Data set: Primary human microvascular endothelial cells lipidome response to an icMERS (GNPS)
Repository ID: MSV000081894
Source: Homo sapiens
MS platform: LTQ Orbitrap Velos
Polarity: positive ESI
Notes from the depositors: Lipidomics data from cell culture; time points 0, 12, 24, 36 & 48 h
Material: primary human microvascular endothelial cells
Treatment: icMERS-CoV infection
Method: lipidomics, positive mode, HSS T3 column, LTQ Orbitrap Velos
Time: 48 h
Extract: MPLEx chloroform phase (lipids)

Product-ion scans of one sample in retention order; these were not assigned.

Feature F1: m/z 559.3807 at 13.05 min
minor (10 to 30%): [321.3342 / 471.3637 / 515.3773 / 516.4024 / 541.4679 / 177.1518 / 550.6858 / 133.0632]
major (30 to 70%): [277.2278]
dominant (over 70%): [447.3021]

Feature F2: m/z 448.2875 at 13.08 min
trace (up to 10%): [431.3246 / 390.8557 / 403.2879 / 342.0813 / 308.2626 / 290.2035 / 336.2611]
minor (10 to 30%): [430.3653 / 439.7644]
dominant (over 70%): [390.2535]

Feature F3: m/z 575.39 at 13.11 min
minor (10 to 30%): [209.1162 / 121.0641 / 321.2409]
major (30 to 70%): [165.0903 / 515.3553 / 233.1889 / 177.1113]
dominant (over 70%): [133.0853 / 277.2149 / 403.2307]

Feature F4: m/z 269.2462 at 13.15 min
trace (up to 10%): [207.2036]
minor (10 to 30%): [137.1260 / 191.2181 / 163.1979 / 177.1884]
major (30 to 70%): [251.1925 / 127.1166 / 109.1269 / 123.1451]
dominant (over 70%): [233.2522]

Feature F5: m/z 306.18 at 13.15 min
trace (up to 10%): [222.1228 / 213.2397 / 223.1069 / 212.2365 / 91.0533 / 92.0566]
dominant (over 70%): [306.1798]

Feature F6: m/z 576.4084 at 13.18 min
minor (10 to 30%): [233.1888 / 234.1921 / 177.1109 / 134.0883 / 121.0641 / 166.0932]
major (30 to 70%): [278.2182 / 277.2148 / 165.0901]
dominant (over 70%): [133.0852]

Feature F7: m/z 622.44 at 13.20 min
minor (10 to 30%): [279.2217 / 177.1112 / 165.0904 / 605.4142 / 234.1923 / 233.1890]
major (30 to 70%): [277.2150 / 278.2181 / 134.0887]
dominant (over 70%): [133.0853]

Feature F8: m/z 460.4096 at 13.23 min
trace (up to 10%): [347.3989 / 415.3586]
minor (10 to 30%): [349.2784 / 227.1812 / 140.1057 / 404.2285]
major (30 to 70%): [443.2852 / 442.3530 / 321.2368]
dominant (over 70%): [348.2937]

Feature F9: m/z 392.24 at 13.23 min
trace (up to 10%): [290.1810 / 207.1122 / 224.1386 / 289.1780]
minor (10 to 30%): [306.1793]
major (30 to 70%): [307.1829 / 374.2417 / 392.2440]
dominant (over 70%): [308.1925]

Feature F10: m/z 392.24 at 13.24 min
trace (up to 10%): [375.1443 / 306.1748 / 309.1457 / 289.2003]
minor (10 to 30%): [392.2421 / 307.1646 / 290.1785]
major (30 to 70%): [308.1761]
dominant (over 70%): [374.2159]

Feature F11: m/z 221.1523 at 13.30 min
trace (up to 10%): [193.1607 / 175.0657]
minor (10 to 30%): [133.0891 / 163.2077 / 137.0862 / 123.0889 / 151.1779]
major (30 to 70%): [221.1485 / 165.0034]
dominant (over 70%): [203.1102]

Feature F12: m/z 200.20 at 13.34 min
minor (10 to 30%): [172.2237 / 140.1500 / 147.1671 / 154.1785 / 116.0584 / 198.1338]
major (30 to 70%): [182.1545 / 88.0836 / 159.0551]
dominant (over 70%): [183.0587]

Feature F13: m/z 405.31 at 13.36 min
trace (up to 10%): [321.1910 / 155.1172 / 219.1236]
minor (10 to 30%): [169.1329 / 291.1931]
major (30 to 70%): [375.2500]
dominant (over 70%): [303.1803 / 405.3060 / 170.1408]

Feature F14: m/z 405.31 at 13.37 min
trace (up to 10%): [169.0995 / 387.2773 / 303.8470 / 331.1982]
major (30 to 70%): [170.1300]
dominant (over 70%): [303.1682 / 375.2313]

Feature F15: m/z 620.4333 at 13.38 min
minor (10 to 30%): [234.1923 / 177.1113 / 121.0641 / 134.0886 / 147.0798]
major (30 to 70%): [277.2149 / 278.2180 / 233.1888 / 165.0904]
dominant (over 70%): [133.0853]

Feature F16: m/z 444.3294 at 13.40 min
trace (up to 10%): [427.3029 / 227.1267]
minor (10 to 30%): [209.1162 / 233.1889 / 177.1113]
major (30 to 70%): [133.0852 / 165.0902 / 121.0641 / 277.2149]
dominant (over 70%): [315.1786]

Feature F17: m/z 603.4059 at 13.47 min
major (30 to 70%): [277.1284 / 585.3206 / 559.4329 / 515.3374 / 586.3323 / 490.7751]
dominant (over 70%): [491.4110 / 594.5728 / 321.2152 / 503.2446]

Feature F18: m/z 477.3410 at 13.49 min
trace (up to 10%): [460.3973 / 102.1055 / 419.3146 / 390.9348 / 365.3228 / 300.3535 / 441.3593 / 377.9486]
minor (10 to 30%): [459.3699]
dominant (over 70%): [390.2320]

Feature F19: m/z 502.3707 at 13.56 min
minor (10 to 30%): [373.1983 / 493.9225]
dominant (over 70%): [485.3384]

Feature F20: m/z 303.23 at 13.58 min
trace (up to 10%): [149.1827 / 91.1283 / 275.3101 / 135.0924 / 163.1353]
minor (10 to 30%): [247.1741 / 257.2230 / 219.1903]
major (30 to 70%): [285.2145]
dominant (over 70%): [233.1789]

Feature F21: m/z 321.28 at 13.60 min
trace (up to 10%): [151.1414 / 123.1574 / 263.3070 / 149.1930 / 265.2131 / 275.2599]
minor (10 to 30%): [233.2010 / 285.2599 / 209.1587]
dominant (over 70%): [303.2957]

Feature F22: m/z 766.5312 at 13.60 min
minor (10 to 30%): [121.0641 / 165.0901 / 147.0797 / 177.1112 / 277.2148 / 233.1889]
major (30 to 70%): [103.0382 / 247.2044]
dominant (over 70%): [133.0852 / 291.2303]

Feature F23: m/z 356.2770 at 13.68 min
trace (up to 10%): [320.3095 / 300.2721 / 234.1647 / 282.1294]
minor (10 to 30%): [338.3713]
major (30 to 70%): [339.2076]
dominant (over 70%): [227.1186]

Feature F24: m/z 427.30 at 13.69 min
trace (up to 10%): [177.1109 / 271.1525]
minor (10 to 30%): [315.1784 / 147.0797 / 209.1161]
major (30 to 70%): [133.0852 / 233.1887 / 277.2148]
dominant (over 70%): [121.0641 / 165.0902]

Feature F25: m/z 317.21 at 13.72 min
trace (up to 10%): [233.2024]
minor (10 to 30%): [195.1891 / 289.2319 / 300.1929 / 271.2109 / 149.1504 / 243.1906 / 261.2302]
major (30 to 70%): [285.1673]
dominant (over 70%): [299.1982]

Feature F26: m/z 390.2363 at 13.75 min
trace (up to 10%): [362.2226 / 223.1084]
minor (10 to 30%): [307.1226]
dominant (over 70%): [306.1940]

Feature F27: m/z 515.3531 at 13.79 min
trace (up to 10%): [427.2996 / 133.0536 / 177.1073 / 471.3601 / 279.1553 / 209.1080 / 315.2181]
minor (10 to 30%): [277.2322]
major (30 to 70%): [321.2634]
dominant (over 70%): [403.2552]

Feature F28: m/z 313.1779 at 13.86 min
trace (up to 10%): [284.2935 / 149.0591 / 163.0746 / 285.2972 / 313.1780 / 107.0485]
minor (10 to 30%): [163.1111 / 135.0798]
dominant (over 70%): [191.1058]

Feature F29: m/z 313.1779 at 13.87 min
trace (up to 10%): [135.0770 / 284.3016 / 163.1821 / 149.0890]
minor (10 to 30%): [295.1794]
dominant (over 70%): [191.0810]

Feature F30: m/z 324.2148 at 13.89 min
trace (up to 10%): [296.3536 / 268.3224 / 266.2592 / 289.2731 / 212.2396]
minor (10 to 30%): [306.2827]
major (30 to 70%): [307.2380]
dominant (over 70%): [279.1384]

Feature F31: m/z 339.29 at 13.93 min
trace (up to 10%): [151.1568 / 293.3608 / 275.2525 / 285.2799 / 269.1364 / 149.1270]
minor (10 to 30%): [217.1136 / 303.2816]
major (30 to 70%): [283.1530]
dominant (over 70%): [321.3211]

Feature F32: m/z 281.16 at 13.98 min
minor (10 to 30%): [245.2649 / 205.1136 / 151.0409 / 235.1847 / 150.0262 / 149.1728 / 223.2178]
major (30 to 70%): [206.0868]
dominant (over 70%): [263.1908 / 207.0670]

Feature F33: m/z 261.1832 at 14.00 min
trace (up to 10%): [243.1733 / 201.1265 / 135.0798 / 187.1110 / 233.1507 / 173.0951]
minor (10 to 30%): [177.0901 / 191.1058 / 149.0591]
dominant (over 70%): [261.1836]

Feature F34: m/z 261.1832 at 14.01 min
trace (up to 10%): [149.1047 / 187.1182 / 135.1082 / 163.2103 / 217.2346]
minor (10 to 30%): [177.1073 / 107.0735 / 205.1333]
major (30 to 70%): [243.1839]
dominant (over 70%): [191.1318]

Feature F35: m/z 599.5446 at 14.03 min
trace (up to 10%): [348.2857 / 582.3884 / 488.4500 / 140.0995 / 581.4730 / 461.4381]
minor (10 to 30%): [486.4966]
major (30 to 70%): [460.4414]
dominant (over 70%): [487.4493]

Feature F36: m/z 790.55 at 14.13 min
trace (up to 10%): [359.3343 / 729.5326]
minor (10 to 30%): [227.2026]
major (30 to 70%): [605.5994]
dominant (over 70%): [773.5504]

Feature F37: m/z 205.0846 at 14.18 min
trace (up to 10%): [163.1943 / 159.1652 / 149.8913]
dominant (over 70%): [149.1144]

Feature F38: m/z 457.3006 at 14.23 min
trace (up to 10%): [440.3935 / 401.3165 / 397.2867 / 398.4333 / 438.4255 / 425.3787 / 412.3268 / 313.1979]
minor (10 to 30%): [439.3380]
dominant (over 70%): [399.2960]

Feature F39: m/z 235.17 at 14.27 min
minor (10 to 30%): [97.1341 / 137.1279 / 193.1216 / 207.2069 / 189.1419 / 123.1654]
major (30 to 70%): [165.0996 / 151.1131 / 179.1554]
dominant (over 70%): [217.1725]

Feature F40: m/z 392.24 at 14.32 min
trace (up to 10%): [374.2405 / 309.1682 / 364.2469 / 290.1822]
minor (10 to 30%): [306.1800]
major (30 to 70%): [308.1855 / 307.1830]
dominant (over 70%): [392.2430]

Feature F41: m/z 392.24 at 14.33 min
trace (up to 10%): [290.1894 / 363.2933 / 364.2865 / 289.2451 / 224.1338]
minor (10 to 30%): [309.1718]
major (30 to 70%): [374.2838 / 306.2641]
dominant (over 70%): [307.2599 / 308.2112]

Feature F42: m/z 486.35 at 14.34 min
trace (up to 10%): [292.2845]
minor (10 to 30%): [360.2037 / 315.3011 / 359.2273 / 477.7869 / 374.4461]
major (30 to 70%): [469.3622 / 468.3718]
dominant (over 70%): [399.2322 / 441.3759]

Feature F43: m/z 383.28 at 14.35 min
minor (10 to 30%): [233.1889 / 209.1165 / 277.2149 / 147.0797 / 327.0767]
major (30 to 70%): [271.1526 / 149.0591 / 133.0852]
dominant (over 70%): [121.0641 / 165.0903]

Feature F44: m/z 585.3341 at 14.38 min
trace (up to 10%): [538.3457 / 298.2022 / 453.2941 / 331.1924 / 159.0719 / 416.2151 / 397.2253 / 567.4550]
major (30 to 70%): [216.1056]
dominant (over 70%): [371.2383]

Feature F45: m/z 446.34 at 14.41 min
minor (10 to 30%): [429.3094 / 165.0904 / 166.0937 / 279.2208 / 121.0639 / 315.1788 / 134.0885]
major (30 to 70%): [316.1820 / 133.0853]
dominant (over 70%): [317.1843]

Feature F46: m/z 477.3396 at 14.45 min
trace (up to 10%): [300.2762 / 363.2724 / 364.2560 / 432.3194 / 140.1420 / 123.1162 / 109.1001 / 149.0588 / 365.2595]
dominant (over 70%): [102.1270]

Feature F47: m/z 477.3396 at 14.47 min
trace (up to 10%): [417.3620 / 432.4012 / 363.3053 / 421.3055 / 365.2800 / 364.3304]
minor (10 to 30%): [460.4174 / 419.4255]
major (30 to 70%): [459.3855]
dominant (over 70%): [390.2378]

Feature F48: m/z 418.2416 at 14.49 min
minor (10 to 30%): [317.1334 / 355.3220 / 373.2895 / 334.3132 / 382.3582 / 302.2233]
major (30 to 70%): [372.2702 / 316.1578]
dominant (over 70%): [400.2744 / 401.1986]

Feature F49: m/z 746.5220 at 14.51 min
trace (up to 10%): [255.2338 / 737.9308 / 738.5383 / 716.5510 / 547.5035 / 694.0173 / 643.5290]
minor (10 to 30%): [227.2065 / 728.7012]
dominant (over 70%): [729.5784]

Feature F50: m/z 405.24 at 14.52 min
trace (up to 10%): [169.1329 / 291.1931 / 321.1906]
major (30 to 70%): [375.2498 / 170.1407]
dominant (over 70%): [303.1801]

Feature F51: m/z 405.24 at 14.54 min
trace (up to 10%): [387.3229 / 169.1685 / 331.1013]
minor (10 to 30%): [170.1517]
dominant (over 70%): [303.2215 / 375.2570]

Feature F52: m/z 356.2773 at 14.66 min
trace (up to 10%): [268.2267 / 320.2833 / 300.1914]
dominant (over 70%): [227.1367 / 339.2623]

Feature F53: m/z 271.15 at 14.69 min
trace (up to 10%): [121.0880 / 215.2126]
minor (10 to 30%): [183.1173 / 253.2319 / 227.1340]
major (30 to 70%): [209.0971 / 177.1474 / 89.1098 / 133.0999]
dominant (over 70%): [165.0969]

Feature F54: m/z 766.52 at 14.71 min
trace (up to 10%): [131.0697 / 273.2200]
minor (10 to 30%): [121.0642 / 147.0798 / 165.0903 / 177.1114 / 149.0956]
dominant (over 70%): [133.0853 / 247.2046 / 291.2306]

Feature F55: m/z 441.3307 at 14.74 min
trace (up to 10%): [424.3766 / 381.3045 / 291.1693 / 391.8756 / 133.1420]
minor (10 to 30%): [423.2841 / 334.8651 / 441.3354 / 432.8579]
dominant (over 70%): [315.1340]

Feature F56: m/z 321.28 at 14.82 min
trace (up to 10%): [151.1241 / 123.0994 / 149.0949 / 237.2132 / 233.1278]
minor (10 to 30%): [209.1387 / 285.2165 / 265.1687 / 263.2867]
dominant (over 70%): [303.2065]

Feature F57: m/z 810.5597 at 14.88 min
trace (up to 10%): [273.2202]
minor (10 to 30%): [177.1114 / 147.0799 / 121.0642 / 165.0904 / 131.0697 / 149.0955]
dominant (over 70%): [133.0854 / 291.2307 / 247.2048]

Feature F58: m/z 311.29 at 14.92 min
minor (10 to 30%): [137.1364 / 191.2116 / 233.2309 / 179.2107]
major (30 to 70%): [109.1156 / 165.1774 / 123.1282]
dominant (over 70%): [151.1664 / 293.2729 / 275.2834]

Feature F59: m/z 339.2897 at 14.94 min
trace (up to 10%): [151.1372 / 293.2145 / 275.2418 / 285.2206 / 197.1701 / 165.1809]
minor (10 to 30%): [283.1534 / 217.1281 / 303.2571]
dominant (over 70%): [321.2566]

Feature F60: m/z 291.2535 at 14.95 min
trace (up to 10%): [245.1989 / 255.2335 / 235.1712 / 179.1786 / 207.1002]
minor (10 to 30%): [133.0863 / 89.0806 / 229.2362]
dominant (over 70%): [151.1122 / 273.2430]

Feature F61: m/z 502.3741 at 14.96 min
minor (10 to 30%): [233.1889 / 147.0799 / 277.2151 / 209.1163]
major (30 to 70%): [121.0642 / 165.0904 / 133.0853 / 247.2047 / 291.2307]
dominant (over 70%): [103.0383]

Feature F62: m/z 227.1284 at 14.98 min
trace (up to 10%): [199.1108 / 133.0852 / 171.1159 / 109.1005 / 151.1477 / 95.0848 / 147.0795]
minor (10 to 30%): [165.0903 / 93.0691]
dominant (over 70%): [121.0641]

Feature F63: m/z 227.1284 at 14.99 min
trace (up to 10%): [121.1164 / 191.2105 / 183.1246 / 147.0973 / 169.0873 / 163.1910]
minor (10 to 30%): [139.0925]
major (30 to 70%): [133.0779 / 209.1358]
dominant (over 70%): [165.0888]

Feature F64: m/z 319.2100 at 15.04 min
trace (up to 10%): [149.1161 / 151.1185 / 217.1902 / 179.1407 / 273.2351 / 165.1577]
minor (10 to 30%): [207.1195 / 197.1592]
major (30 to 70%): [301.2429]
dominant (over 70%): [263.1266]

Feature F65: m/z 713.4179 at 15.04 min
trace (up to 10%): [123.1163 / 242.1378 / 159.0646 / 166.1583 / 202.1068]
minor (10 to 30%): [298.1999 / 499.2991]
major (30 to 70%): [713.4188]
dominant (over 70%): [216.1222]

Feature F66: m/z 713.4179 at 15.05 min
trace (up to 10%): [538.4182 / 159.0319 / 613.6228 / 242.0993 / 704.6702]
minor (10 to 30%): [416.2152]
major (30 to 70%): [298.1583 / 581.4066]
dominant (over 70%): [216.0955 / 499.2881]

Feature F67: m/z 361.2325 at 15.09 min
trace (up to 10%): [319.3958 / 344.3935 / 151.1662 / 149.0560]
minor (10 to 30%): [261.1644 / 315.2291 / 305.1254 / 325.2683 / 303.3490]
dominant (over 70%): [343.3051]

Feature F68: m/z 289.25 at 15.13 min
trace (up to 10%): [191.1627 / 163.1828 / 149.1351 / 151.1407 / 177.0917 / 219.1703]
minor (10 to 30%): [233.1967 / 217.2039]
major (30 to 70%): [215.2003]
dominant (over 70%): [271.2863]

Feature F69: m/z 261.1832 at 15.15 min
minor (10 to 30%): [107.1233 / 205.1930 / 149.0667 / 163.1522 / 203.1634 / 187.2412 / 217.1526]
major (30 to 70%): [191.1383 / 177.0795]
dominant (over 70%): [243.1493]

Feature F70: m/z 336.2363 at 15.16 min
trace (up to 10%): [280.2531 / 226.2030 / 212.2140 / 198.2017 / 319.9618 / 252.3027 / 238.2446]
minor (10 to 30%): [318.3545]
major (30 to 70%): [301.2907]
dominant (over 70%): [319.3147]

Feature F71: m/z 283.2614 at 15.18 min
trace (up to 10%): [163.1519 / 99.1160 / 191.2041 / 109.1391]
minor (10 to 30%): [123.1019 / 151.1319 / 137.1132 / 227.0641]
major (30 to 70%): [247.2818]
dominant (over 70%): [265.2235]

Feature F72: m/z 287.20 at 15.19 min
minor (10 to 30%): [231.2261 / 217.1581 / 229.2628 / 149.1786 / 203.2294 / 245.2272 / 201.1691 / 227.1069 / 259.2416]
dominant (over 70%): [269.2431]

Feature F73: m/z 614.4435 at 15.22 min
trace (up to 10%): [605.8444 / 255.1475 / 579.4600 / 570.5206 / 606.4583]
minor (10 to 30%): [227.1829 / 596.5752]
dominant (over 70%): [597.4229]

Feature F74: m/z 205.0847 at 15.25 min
trace (up to 10%): [121.1160 / 95.0914 / 123.1460 / 57.0185]
minor (10 to 30%): [163.1798 / 187.1125]
major (30 to 70%): [135.1117]
dominant (over 70%): [149.0456]

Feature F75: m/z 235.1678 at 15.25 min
trace (up to 10%): [179.1058 / 217.1578 / 161.0952 / 137.0591 / 97.1004 / 123.0434 / 207.1732]
minor (10 to 30%): [165.0902 / 151.0746]
dominant (over 70%): [235.1680]

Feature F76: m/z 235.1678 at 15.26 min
minor (10 to 30%): [193.1546 / 207.1545 / 137.1289 / 83.0948 / 175.1909]
major (30 to 70%): [179.1099 / 151.0712 / 97.1014]
dominant (over 70%): [217.1401 / 165.1092]

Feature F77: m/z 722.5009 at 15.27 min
trace (up to 10%): [273.2202 / 149.0953 / 131.0697]
minor (10 to 30%): [177.1113 / 165.0903 / 147.0798 / 121.0641]
major (30 to 70%): [247.2046]
dominant (over 70%): [133.0853 / 291.2306]

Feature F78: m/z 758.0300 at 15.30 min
minor (10 to 30%): [503.0126 / 700.6570 / 749.7049]
major (30 to 70%): [657.8092 / 646.5378 / 739.6174 / 645.4850 / 741.6213]
dominant (over 70%): [740.6279 / 340.0592]

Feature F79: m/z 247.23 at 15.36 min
trace (up to 10%): [135.1017 / 219.2115 / 123.1040 / 137.0701]
minor (10 to 30%): [191.1097 / 89.0557 / 149.0551 / 177.1360]
major (30 to 70%): [229.1705]
dominant (over 70%): [107.0918]

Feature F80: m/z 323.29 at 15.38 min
trace (up to 10%): [267.1923 / 265.2064 / 109.1027 / 277.2932 / 306.2417 / 163.1025 / 191.1407]
minor (10 to 30%): [287.2585 / 123.0719]
dominant (over 70%): [305.2461]

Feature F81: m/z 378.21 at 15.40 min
trace (up to 10%): [342.3465 / 193.2475 / 318.3943 / 113.0611]
minor (10 to 30%): [304.2999 / 332.3075 / 228.2098 / 333.2810]
major (30 to 70%): [361.2469]
dominant (over 70%): [360.3245]

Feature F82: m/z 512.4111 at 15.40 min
trace (up to 10%): [257.2458 / 117.0904 / 221.1378 / 111.1161 / 283.1739 / 97.1006 / 169.1941]
minor (10 to 30%): [177.1113 / 327.1997]
dominant (over 70%): [133.0853]

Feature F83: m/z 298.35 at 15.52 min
trace (up to 10%): [262.2535 / 200.2483 / 154.1858 / 239.3030 / 242.2666 / 253.3204]
minor (10 to 30%): [245.2477]
major (30 to 70%): [270.3080]
dominant (over 70%): [281.2615 / 280.3016]

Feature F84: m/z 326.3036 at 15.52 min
minor (10 to 30%): [284.2937]
dominant (over 70%): [326.3041 / 298.3090]

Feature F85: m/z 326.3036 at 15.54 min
trace (up to 10%): [270.1954 / 290.2398 / 268.2498 / 228.2726 / 265.2970]
minor (10 to 30%): [284.2651]
major (30 to 70%): [308.2957 / 309.2533 / 183.0765]
dominant (over 70%): [298.3144]

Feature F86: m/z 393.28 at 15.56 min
trace (up to 10%): [271.2185 / 347.2308 / 337.3284 / 357.2979 / 335.3619 / 281.1989 / 309.1852 / 263.2848]
major (30 to 70%): [375.3451]
dominant (over 70%): [376.3176]

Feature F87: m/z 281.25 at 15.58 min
trace (up to 10%): [149.0560 / 205.1379 / 137.0680 / 206.1321]
minor (10 to 30%): [207.0951 / 223.1760 / 264.3282 / 123.1164]
major (30 to 70%): [245.2106]
dominant (over 70%): [263.2105]

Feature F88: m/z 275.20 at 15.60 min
minor (10 to 30%): [219.2241 / 177.2284 / 107.0729 / 135.0732 / 233.1869 / 163.1279]
major (30 to 70%): [191.1177 / 205.1328 / 149.0396]
dominant (over 70%): [257.1801]

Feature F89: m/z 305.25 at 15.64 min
trace (up to 10%): [151.1691 / 127.0351 / 149.0844 / 191.1325]
minor (10 to 30%): [305.2478 / 123.0978 / 269.2876 / 165.1127]
major (30 to 70%): [183.1025]
dominant (over 70%): [287.2329]

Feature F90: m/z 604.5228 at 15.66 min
trace (up to 10%): [353.2155 / 493.4189 / 586.5674 / 140.1165 / 491.5160 / 569.4125]
minor (10 to 30%): [587.4568 / 465.4281 / 380.2847]
dominant (over 70%): [492.4276]

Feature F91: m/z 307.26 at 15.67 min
trace (up to 10%): [123.1162 / 109.1007 / 137.0953 / 95.0848 / 249.2204 / 251.0457 / 137.1321 / 163.1476]
minor (10 to 30%): [289.2512]
dominant (over 70%): [307.2607]

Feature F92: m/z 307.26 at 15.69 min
trace (up to 10%): [181.1149 / 123.1041 / 137.0975 / 205.1966 / 237.1753 / 223.2021]
minor (10 to 30%): [249.2821 / 271.2355 / 251.1399]
dominant (over 70%): [289.2594]

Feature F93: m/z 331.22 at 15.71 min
trace (up to 10%): [303.2951 / 312.3371 / 275.2522 / 149.0804 / 271.2920 / 247.1827 / 209.1653 / 229.2046]
minor (10 to 30%): [313.2669]
dominant (over 70%): [261.1701]

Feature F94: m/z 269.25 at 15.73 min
trace (up to 10%): [227.1544 / 109.1346 / 123.1216 / 127.0909 / 209.1649 / 223.2248]
minor (10 to 30%): [269.2462 / 213.1643]
major (30 to 70%): [233.2065]
dominant (over 70%): [251.1885]

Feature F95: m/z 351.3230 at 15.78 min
trace (up to 10%): [226.2382 / 240.2568 / 317.3690 / 142.1783 / 335.9073 / 210.1672 / 316.3280 / 128.1452]
minor (10 to 30%): [334.3268]
dominant (over 70%): [335.3000]

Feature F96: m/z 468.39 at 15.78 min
trace (up to 10%): [195.1222 / 239.1479 / 301.2727 / 97.1004 / 169.1940]
minor (10 to 30%): [451.3605 / 257.2465]
major (30 to 70%): [177.1113 / 283.1735]
dominant (over 70%): [133.0852]

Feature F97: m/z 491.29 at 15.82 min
trace (up to 10%): [363.2494 / 378.2195 / 455.4171 / 474.3285 / 419.2542]
minor (10 to 30%): [417.2312 / 435.2521]
major (30 to 70%): [379.2746]
dominant (over 70%): [473.2932]

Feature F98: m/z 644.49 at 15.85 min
trace (up to 10%): [221.1375 / 459.2808 / 131.0696 / 301.2724 / 97.1004 / 111.1163]
minor (10 to 30%): [117.0903 / 257.2466]
major (30 to 70%): [177.1113]
dominant (over 70%): [133.0852]

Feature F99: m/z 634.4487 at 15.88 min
trace (up to 10%): [273.2204 / 149.0955]
minor (10 to 30%): [165.0903 / 177.1113 / 121.0641 / 147.0798 / 209.1163]
major (30 to 70%): [247.2046]
dominant (over 70%): [133.0853 / 291.2306]

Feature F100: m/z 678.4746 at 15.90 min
trace (up to 10%): [149.0955 / 661.2255]
minor (10 to 30%): [177.1112 / 165.0903 / 121.0641 / 147.0798 / 209.1163]
major (30 to 70%): [247.2046]
dominant (over 70%): [133.0853 / 291.2306]

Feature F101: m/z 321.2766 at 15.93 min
trace (up to 10%): [263.2004 / 265.2446 / 165.1426 / 275.3392 / 123.0772]
minor (10 to 30%): [291.2097 / 209.1338 / 285.2704 / 237.2334]
dominant (over 70%): [303.2548]

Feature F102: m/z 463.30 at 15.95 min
trace (up to 10%): [454.1835]
minor (10 to 30%): [446.3712 / 403.3958 / 255.1815 / 427.3896 / 444.3738]
major (30 to 70%): [454.8566 / 376.2742]
dominant (over 70%): [405.2215 / 445.3543]

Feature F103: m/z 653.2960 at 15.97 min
trace (up to 10%): [635.3395 / 579.2330 / 369.2798 / 598.1937]
minor (10 to 30%): [541.2004]
dominant (over 70%): [597.2336]

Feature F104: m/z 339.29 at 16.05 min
trace (up to 10%): [151.1187 / 217.1978 / 275.3162 / 285.2404 / 123.1567 / 265.3004]
minor (10 to 30%): [293.2620 / 303.2884]
dominant (over 70%): [321.2835 / 283.1312]

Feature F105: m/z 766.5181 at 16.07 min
trace (up to 10%): [747.8090]
minor (10 to 30%): [748.8762]
major (30 to 70%): [749.5444]
dominant (over 70%): [647.4536]

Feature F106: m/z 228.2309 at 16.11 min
trace (up to 10%): [170.2005 / 166.1826 / 151.1567 / 182.1858]
minor (10 to 30%): [210.2334]
major (30 to 70%): [175.1403]
dominant (over 70%): [211.1856 / 193.1989]

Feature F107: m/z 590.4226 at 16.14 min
trace (up to 10%): [149.0955 / 273.2202]
minor (10 to 30%): [121.0642 / 177.1113 / 209.1163 / 147.0799]
major (30 to 70%): [247.2047 / 165.0903]
dominant (over 70%): [133.0853 / 291.2307]

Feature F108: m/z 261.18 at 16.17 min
minor (10 to 30%): [203.2365 / 217.1877]
major (30 to 70%): [149.0914 / 163.0995 / 107.1411 / 135.0834 / 205.1515]
dominant (over 70%): [243.1961 / 191.1483 / 177.1709]

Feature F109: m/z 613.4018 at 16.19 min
minor (10 to 30%): [595.5272 / 216.1026 / 538.3541 / 596.4299 / 597.4294 / 501.5185]
major (30 to 70%): [416.2772]
dominant (over 70%): [298.1856 / 399.2842 / 481.4191]

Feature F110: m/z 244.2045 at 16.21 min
trace (up to 10%): [123.1138 / 200.1263 / 214.2628 / 207.7913 / 158.1587]
minor (10 to 30%): [216.2282 / 199.2518]
major (30 to 70%): [226.1609 / 209.2012]
dominant (over 70%): [227.1944]

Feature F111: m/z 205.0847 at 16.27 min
trace (up to 10%): [123.1528 / 159.1840]
minor (10 to 30%): [177.1977 / 187.2175 / 163.0826]
major (30 to 70%): [135.0550]
dominant (over 70%): [149.1024]

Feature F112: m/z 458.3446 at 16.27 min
minor (10 to 30%): [247.2046 / 177.1111 / 147.0797]
major (30 to 70%): [121.0640 / 291.2304 / 103.0383 / 209.1161]
dominant (over 70%): [315.1784 / 165.0902 / 133.0852]

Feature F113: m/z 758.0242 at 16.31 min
minor (10 to 30%): [723.5298 / 741.4460 / 281.1498 / 698.4922]
major (30 to 70%): [339.9333 / 646.5031 / 722.5353 / 739.5934 / 645.6406]
dominant (over 70%): [740.6003]

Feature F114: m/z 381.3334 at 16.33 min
trace (up to 10%): [151.1258 / 364.3155 / 193.1591 / 335.3382 / 321.2350 / 109.0950 / 221.1724 / 317.2956]
minor (10 to 30%): [345.2975]
dominant (over 70%): [363.3136]

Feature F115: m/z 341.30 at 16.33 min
trace (up to 10%): [201.1263 / 149.0954 / 191.1425]
minor (10 to 30%): [149.0590 / 151.0747 / 299.3125 / 298.3091]
major (30 to 70%): [163.1111 / 135.0799]
dominant (over 70%): [219.1371]

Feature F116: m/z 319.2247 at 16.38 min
trace (up to 10%): [179.1487 / 263.2072 / 135.0452 / 123.1070]
minor (10 to 30%): [197.1824 / 217.1147 / 149.1120 / 273.2822 / 151.1173]
dominant (over 70%): [301.2366]

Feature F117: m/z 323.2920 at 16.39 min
trace (up to 10%): [267.1322 / 265.1891 / 249.1740 / 277.3080 / 165.2090 / 177.1585 / 263.2197]
minor (10 to 30%): [287.2406 / 123.0769]
dominant (over 70%): [305.2453]

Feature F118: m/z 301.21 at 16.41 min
minor (10 to 30%): [245.0977 / 201.1330 / 140.1115 / 149.1520 / 173.0999 / 189.2249]
major (30 to 70%): [283.2179 / 255.2029]
dominant (over 70%): [301.2099 / 217.0928]
